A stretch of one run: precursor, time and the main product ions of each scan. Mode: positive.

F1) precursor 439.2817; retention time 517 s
98.9828 7
109.0660 4
121.1078 4
127.0144 19
147.0968 4
155.0074 15
183.0166 6
183.0406 56
201.0547 11
226.0643 4
268.9488 4
313.2733 100
314.2762 13
401.2236 4
421.2746 33
422.2729 7
437.1964 5
437.7590 5

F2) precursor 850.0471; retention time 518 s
166.0531 4
175.9874 4
243.9895 4
340.2943 5
412.2066 5
431.9495 5
473.2576 4
496.2191 6
499.5768 5
565.2515 5
615.2076 8
675.9796 7
695.9667 5
781.2292 4
807.8743 4
807.9998 100
809.0074 21
850.0441 38

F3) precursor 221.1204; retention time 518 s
86.0592 11
90.9761 14
93.0680 9
119.0694 15
129.0658 8
139.0431 11
147.9874 16
167.0228 20
171.0193 9
173.9498 8
190.1292 12
193.1610 15
197.9725 18
203.1193 9
215.0553 9
221.1215 100

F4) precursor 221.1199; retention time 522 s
79.0555 4
81.0764 5
91.0552 5
96.0504 5
104.9828 4
111.1184 5
117.0754 8
131.0008 17
131.0867 8
133.0993 12
137.0556 5
149.0132 21
161.1358 5
167.0229 18
175.0923 4
183.1138 5
184.1074 11
221.1201 100

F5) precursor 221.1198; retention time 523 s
79.0510 3
83.0528 4
91.0531 4
93.0656 5
117.0585 4
120.0874 4
129.0716 6
131.0063 4
149.0130 15
150.0149 4
155.0753 3
158.0708 3
161.0590 6
167.0217 7
184.1008 3
186.0986 3
212.1107 6
221.1211 100

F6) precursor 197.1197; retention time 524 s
77.0417 13
80.0550 10
81.0680 15
95.0896 16
97.0939 9
107.0833 12
109.1037 8
112.9814 9
121.0999 17
123.1144 24
131.0054 21
136.0453 13
137.1305 13
149.0138 100
150.0141 8
167.0246 70
172.9938 9
197.1234 35

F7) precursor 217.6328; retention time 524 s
81.0754 13
95.0856 35
100.9938 12
117.0729 15
123.1142 10
131.0011 57
133.9334 11
135.1233 22
149.0121 66
151.9350 10
163.1426 11
167.0224 100
167.1461 13
176.9475 10
187.1202 10
195.0163 12
197.1230 46
206.1252 98

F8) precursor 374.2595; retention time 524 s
81.0689 4
83.0838 5
95.0836 5
97.0885 5
113.0332 4
149.0114 22
165.1650 5
179.1755 4
243.1499 10
245.2281 7
263.2364 17
283.2696 5
319.1917 7
337.2069 19
337.2738 16
338.2084 7
372.2346 6
374.2576 100

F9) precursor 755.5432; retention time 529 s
377.2667 31
378.2712 7
386.2611 9
386.7635 3
398.2563 3
401.2668 100
402.2715 23
403.2766 3
575.3919 5

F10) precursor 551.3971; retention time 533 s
131.0030 5
149.0124 5
197.1199 5
223.0597 4
243.1461 5
263.2411 4
319.1959 8
337.2063 33
338.2123 9
355.2225 5
369.3392 6
374.1617 4
374.2592 100
374.7590 53
375.2634 7
548.4702 3
549.4688 7
551.4009 17

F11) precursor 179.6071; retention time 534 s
91.0521 10
94.0645 10
97.0661 8
118.0747 10
121.1017 9
131.0800 22
142.0475 11
147.1180 11
151.0644 8
153.0907 9
157.9889 11
158.0807 10
161.0641 9
164.1165 9
165.0796 11
168.0977 75
173.1414 11
177.1054 100

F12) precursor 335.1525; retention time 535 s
131.0014 12
154.9964 14
167.0287 11
168.9982 12
174.9883 14
189.0063 33
191.0027 14
203.0209 21
208.0237 12
219.0696 11
223.0213 14
225.0423 38
227.0568 13
243.0500 16
245.0531 11
279.0903 21
333.1530 97
335.1530 100

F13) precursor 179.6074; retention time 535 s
83.0843 8
95.0859 4
109.0973 4
110.9718 4
128.0678 6
135.1165 5
137.9232 6
140.0867 6
145.0201 5
151.0632 5
155.1130 6
162.0269 5
162.0753 5
168.0995 68
169.0607 4
169.0973 11
177.0676 10
177.1049 100

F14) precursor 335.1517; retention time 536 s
140.9848 26
159.0122 26
167.0073 34
174.9889 31
189.0057 47
191.0032 23
203.0181 23
225.0412 61
226.0500 22
227.0567 24
243.0544 34
253.0830 23
263.2341 21
279.0884 33
281.0848 24
331.1324 25
333.1511 89
335.1544 100

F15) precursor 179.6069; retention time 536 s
83.0883 5
95.0863 12
107.0846 10
109.1000 8
119.0844 5
121.0406 6
121.0995 12
127.0760 7
136.0855 5
137.0504 6
138.0809 10
149.0923 7
151.0719 10
156.1599 7
159.0964 8
161.1242 5
168.0994 92
177.1029 100

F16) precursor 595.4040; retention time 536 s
317.1786 61
318.1833 17
335.1889 100
336.1929 23
337.1966 3

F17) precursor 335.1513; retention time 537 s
131.0877 31
140.9845 45
153.0189 36
155.0143 37
157.0151 53
174.9854 96
184.9760 35
189.0033 100
207.1176 32
211.0262 38
213.0435 36
225.0408 91
226.0442 49
279.0887 46
281.1025 56
293.1160 38
333.1606 79
335.1487 100

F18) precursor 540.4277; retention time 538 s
154.1032 3
155.0742 3
169.0890 13
189.9399 3
197.0803 6
242.2812 3
270.2781 43
271.2851 12
288.2862 3
297.1689 4
335.1911 7
355.2123 3
419.1136 3
503.2511 3
507.5002 6
509.9964 3
522.4066 3
540.4255 100

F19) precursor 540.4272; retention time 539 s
155.0805 3
169.0887 16
197.0792 12
203.1319 2
222.1270 3
262.9110 3
270.2797 28
271.2575 4
297.1701 5
367.3369 3
370.1972 3
402.2572 4
432.9844 3
481.9202 4
498.4882 3
521.1511 3
537.3162 3
540.4259 100

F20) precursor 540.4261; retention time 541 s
117.0889 4
169.0851 16
185.1093 3
197.0792 19
237.0445 4
270.2823 38
271.2818 12
297.1675 5
341.0135 5
368.2581 4
463.1610 4
498.4942 6
506.2129 4
507.4913 9
507.9985 8
522.1477 4
537.3864 5
540.4302 100

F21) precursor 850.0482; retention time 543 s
236.9603 7
245.9393 6
264.2671 6
272.9685 6
276.9771 9
299.9287 7
364.4108 5
447.5352 6
543.9631 11
675.9735 14
695.9727 7
787.6910 5
808.0013 100
809.0037 36
809.9925 7
839.4529 5
847.5878 7
850.0487 49

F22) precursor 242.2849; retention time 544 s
85.0985 14
109.0998 5
148.8983 6
165.0781 4
176.9935 6
201.9801 4
206.1180 6
210.9305 5
212.9354 4
223.2102 5
236.8824 5
242.2865 100

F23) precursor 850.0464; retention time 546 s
89.0615 4
198.8808 5
245.9418 5
299.9190 5
452.8445 4
540.3837 4
543.9635 11
656.9700 5
675.9861 9
676.9752 5
714.0703 5
728.2959 4
807.8934 6
808.0007 100
809.0054 13
846.5816 5
847.5958 6
850.0519 45

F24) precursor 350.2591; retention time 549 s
95.0835 6
112.0087 5
112.0294 3
113.0303 3
149.0090 4
185.0431 4
223.0471 14
231.1419 21
251.0479 3
296.0540 3
313.2122 6
313.2734 15
314.2806 5
329.1583 10
331.2220 16
331.2863 5
348.2668 6
350.2578 100

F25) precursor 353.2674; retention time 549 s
86.1065 6
95.0877 3
112.0288 3
117.0675 3
121.0341 4
142.9962 3
303.1913 3
308.1393 4
311.1733 6
312.2302 4
319.1467 4
329.1638 5
330.2001 5
331.1755 5
349.3168 4
350.7551 7
351.2643 5
353.2667 100

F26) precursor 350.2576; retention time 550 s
112.0301 89
112.9906 19
131.0010 21
185.0097 46
185.0457 32
189.0033 23
194.0012 20
200.0030 19
213.0283 20
222.1290 31
223.0477 27
231.1429 25
240.2410 25
307.1389 24
313.2824 19
327.1511 26
331.2125 41
350.2585 100

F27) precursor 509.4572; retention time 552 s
83.0880 6
97.1023 6
121.1002 17
123.1149 8
125.0936 6
135.1192 11
139.1101 10
149.1331 12
185.1607 5
219.2128 25
237.2209 100
238.2270 19
255.2334 67
256.2346 12
473.4368 18
474.4359 7
491.4422 13
492.4497 8

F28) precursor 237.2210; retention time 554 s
79.0512 8
83.0840 6
85.0994 7
93.0713 12
107.0875 8
123.1152 8
135.1194 9
136.1205 6
142.9974 6
149.1333 5
155.9765 6
156.8949 6
164.1526 6
207.1082 6
212.9616 7
219.2083 21
231.0935 6
237.2230 100

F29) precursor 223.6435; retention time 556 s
83.0884 11
97.0988 13
123.1186 9
127.0388 6
131.0019 25
141.0705 8
149.0076 25
156.9815 7
159.9530 10
167.0224 28
191.0376 7
195.1494 6
200.9843 9
202.9587 8
203.1267 10
212.1372 100
212.7689 11
222.1338 7

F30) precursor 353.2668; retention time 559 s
351.2307 15
353.2664 100

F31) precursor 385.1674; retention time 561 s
131.0018 28
140.9842 31
142.9994 29
167.0022 39
170.9911 28
176.9909 26
189.0088 84
191.0125 41
203.0260 21
211.0270 43
215.0226 48
237.0396 30
241.0255 29
241.0474 23
264.0806 26
275.0571 21
383.1734 83
385.1663 100

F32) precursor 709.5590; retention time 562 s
223.0489 3
351.2275 20
353.2676 100
354.2681 16
355.2729 4
363.2678 3
364.2660 3
367.1890 3
377.2721 3
378.2893 3
379.2816 87
380.2872 23
383.1697 9
384.1667 3
385.1690 3
541.9102 7

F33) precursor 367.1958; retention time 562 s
93.0688 7
95.0899 6
151.1018 5
199.0608 4
201.0718 6
225.0051 4
227.0632 6
237.0827 5
259.1425 4
277.1060 7
311.2331 4
325.8361 4
329.2505 10
331.2251 7
335.2379 4
340.2631 5
365.1377 8
367.1953 100

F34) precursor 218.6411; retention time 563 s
83.0853 14
95.0846 18
96.0772 10
97.0999 22
117.0705 11
121.0992 25
131.0013 52
134.9402 10
135.1149 15
149.0127 93
154.9401 12
167.0211 42
176.9627 12
177.1682 11
181.1964 12
207.1329 100
209.1292 11
216.1382 32

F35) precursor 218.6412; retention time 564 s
83.0868 18
84.0879 9
89.9183 8
93.0743 13
95.0812 15
97.1032 9
123.1079 12
131.0002 54
135.1173 25
149.0139 60
154.1688 8
166.9991 8
167.0239 80
179.1755 8
205.1933 9
207.1346 100
216.1453 30
217.1142 9

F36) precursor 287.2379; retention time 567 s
107.0911 5
119.0864 11
123.1230 5
129.0687 6
130.0724 6
131.0666 6
131.0833 9
157.0778 5
157.1033 13
158.1085 7
159.1253 5
161.0978 9
214.1750 6
216.1361 6
220.9039 8
244.2142 10
269.2286 21
287.2365 100

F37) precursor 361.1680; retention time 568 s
146.9905 17
155.0003 28
167.0102 18
169.0183 19
182.9933 12
186.9905 16
189.0072 25
203.0066 26
223.0300 14
225.0238 13
226.0345 15
229.0346 33
243.0535 13
249.0456 19
265.0662 20
337.2019 28
359.1641 63
361.1673 100

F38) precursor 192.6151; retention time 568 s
81.0513 9
124.0453 8
135.0429 23
136.0429 13
137.0576 19
143.0534 16
143.0906 11
150.0629 9
157.0300 8
157.0631 11
161.9819 7
164.0778 11
168.9809 12
171.0878 14
172.1046 10
181.1080 100
182.1253 10
190.1135 13

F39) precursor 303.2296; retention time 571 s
105.0691 8
113.0592 5
123.0761 4
135.1182 8
147.1124 6
158.0243 9
161.1305 8
205.1939 7
209.1943 7
210.0671 10
217.1599 6
225.1811 7
245.2296 7
256.2622 7
301.1384 6
301.1725 8
303.2322 100

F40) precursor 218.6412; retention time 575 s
79.0472 11
81.0708 13
83.0904 9
95.0832 15
109.1015 12
121.1026 18
131.0014 34
136.1201 9
149.0133 100
167.0241 60
185.0375 14
198.1282 12
201.2205 10
207.0966 11
207.1322 93
212.0058 9
216.1377 25
217.1030 12

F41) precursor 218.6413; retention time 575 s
81.0721 7
82.9776 5
84.9507 5
95.0880 5
109.0981 4
122.1024 5
131.0011 6
135.1151 4
149.0118 24
167.0230 17
176.9531 4
198.2500 4
199.8916 4
207.0575 4
207.1328 100
208.1331 7
216.1355 18
217.1109 4

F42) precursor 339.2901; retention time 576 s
93.0601 8
121.1011 25
123.1184 9
149.0122 22
150.9878 9
152.9904 10
184.9878 13
189.0065 16
220.8684 12
253.0732 16
285.1736 10
311.1262 9
335.1457 12
337.0982 27
337.1662 18
337.1946 21
337.2659 17
339.2858 100

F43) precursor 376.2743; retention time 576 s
112.0301 11
195.1742 6
207.1303 12
247.2350 6
265.2518 22
266.2590 14
336.1709 5
337.2079 11
339.1656 10
339.2248 32
339.2914 15
340.2300 5
340.2883 8
355.2773 5
357.2963 12
358.3119 6
374.2924 8
376.2715 100

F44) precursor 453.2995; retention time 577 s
97.1000 3
113.0003 19
169.0265 62
187.0433 4
341.3067 100
342.3070 19
343.3051 5
435.2873 33
436.2895 9

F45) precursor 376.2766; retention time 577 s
95.0871 49
151.9900 38
199.2053 37
215.0296 37
222.0633 47
227.0491 56
247.2410 37
265.2502 63
308.0528 37
330.3089 43
337.1622 94
337.2129 60
339.2187 57
339.2855 100
340.3019 54
347.2766 47
365.2239 38
374.3024 76

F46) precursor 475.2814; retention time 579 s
105.1141 2
134.9816 10
152.9925 3
161.0997 2
166.1327 2
209.0251 2
210.9180 2
233.1746 2
251.0565 2
268.0685 2
341.3076 14
342.2556 2
369.2150 3
438.1838 2
458.2804 3
472.6537 2
473.1769 2
475.2842 100

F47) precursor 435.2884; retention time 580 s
113.0017 15
169.0263 100
170.0281 3
282.6867 4
435.2887 24

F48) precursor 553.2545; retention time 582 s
96.0830 2
115.9644 2
133.9741 6
166.9555 2
191.0231 2
311.0172 2
352.8967 2
379.1545 2
408.7706 2
419.1852 3
437.5125 2
497.2602 2
527.9969 4
533.2745 3
536.9966 8
548.8895 2
550.3772 2
553.2568 100

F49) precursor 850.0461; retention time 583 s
173.0837 4
317.9396 4
319.9383 4
478.2366 4
491.2595 4
497.2545 4
553.2587 9
563.9620 5
675.9778 16
680.4247 5
691.6354 3
693.9933 4
729.6170 4
751.7744 3
807.4132 4
807.9995 100
808.9957 15
850.0504 36

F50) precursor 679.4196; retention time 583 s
115.9608 2
124.9974 3
160.9254 2
161.0841 2
184.0749 39
219.1742 3
264.2756 2
404.8990 2
410.3684 2
530.0125 2
586.1820 2
598.9736 2
623.0021 2
647.3625 3
648.3674 2
656.5944 2
677.4007 2
679.4178 100

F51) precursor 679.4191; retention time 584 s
182.1796 6
184.0715 44
219.1816 9
220.1768 4
224.0890 4
296.8591 5
306.8089 4
337.2167 6
341.3098 4
418.2803 4
444.2474 4
511.2932 5
591.1620 4
595.0329 5
676.4990 4
677.3805 5
677.7161 4
679.4194 100

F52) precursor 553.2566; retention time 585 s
115.9631 4
133.9718 4
186.9306 5
231.0964 4
251.9682 4
265.9868 5
339.2176 4
352.9942 4
388.0289 5
389.3395 4
420.2822 7
489.7075 4
527.9847 8
528.9921 8
536.9944 10
545.2468 7
551.2707 4
553.2539 100

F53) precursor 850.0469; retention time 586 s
156.1410 4
233.9794 4
299.9280 4
431.9398 9
484.8300 4
563.9614 7
583.9868 5
622.9575 5
675.9189 5
675.9637 5
676.0213 4
694.1593 4
695.9919 5
803.9031 5
806.1261 5
807.9990 100
808.9987 18
850.0475 32

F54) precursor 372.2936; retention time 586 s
109.0959 6
168.1476 6
199.0592 6
245.2412 11
268.2959 25
282.2503 6
283.2475 11
283.2880 6
296.2546 6
323.0296 7
326.2864 6
328.1501 8
330.8256 6
331.2729 13
348.8541 8
355.0661 11
364.1687 7
372.2957 100

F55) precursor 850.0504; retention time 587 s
106.0262 4
184.0639 4
264.2728 4
283.2804 5
318.9413 5
340.9251 5
348.9706 4
471.2728 4
505.3539 4
675.9757 18
676.9732 5
783.0623 4
807.8277 4
808.0000 100
809.0071 17
810.0076 4
840.5840 4
850.0457 51

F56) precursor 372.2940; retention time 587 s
97.0916 7
128.0687 7
161.9665 6
167.0175 11
171.9571 8
175.1496 8
185.0471 9
268.2973 15
284.2488 7
298.8636 7
306.8341 5
325.2909 7
326.2899 5
332.1066 7
337.1689 5
350.7828 11
355.2626 11
372.2959 100

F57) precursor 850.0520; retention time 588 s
175.9836 5
186.0742 3
204.0864 4
246.9411 5
265.0209 3
319.9389 5
523.9482 5
563.9815 9
583.9731 3
675.9829 9
695.9685 3
764.2629 3
803.3434 4
807.9281 12
807.9987 100
808.3183 4
809.0032 8
850.0477 41

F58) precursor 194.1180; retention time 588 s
124.0489 12
135.0215 10
135.0431 46
136.0485 11
152.0800 11
169.9436 10
172.9789 20
182.1174 28
194.1157 100

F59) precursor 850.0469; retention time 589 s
184.9639 4
195.9383 3
212.9128 3
245.9421 8
319.9399 4
437.3198 4
452.9385 4
532.8402 4
543.9597 6
646.2767 4
655.9918 5
675.9834 8
690.6352 4
695.9742 8
808.0021 100
808.2532 4
808.9911 24
850.0593 35

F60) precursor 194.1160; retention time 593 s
81.0717 11
135.0461 19
137.0533 10
152.1155 9
153.1031 6
157.0082 10
172.9734 6
177.0089 10
177.0820 8
182.0814 8
182.0975 14
182.1172 23
187.9581 6
191.0405 6
191.1189 5
194.1159 100

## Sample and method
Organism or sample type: Mus musculus
Acquired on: Bruker impact HD (Q-TOF)
Preparation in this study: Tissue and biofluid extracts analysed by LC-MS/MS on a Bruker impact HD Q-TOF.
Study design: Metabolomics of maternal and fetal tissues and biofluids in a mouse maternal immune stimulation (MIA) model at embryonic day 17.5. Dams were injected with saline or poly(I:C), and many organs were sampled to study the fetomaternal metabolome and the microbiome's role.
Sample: material: maternal small intestine; treatment: saline (vehicle control); time: embryonic day 17.5
Data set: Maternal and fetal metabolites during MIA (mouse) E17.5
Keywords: Microbiome, pregnancy, fetomaternal
Accession: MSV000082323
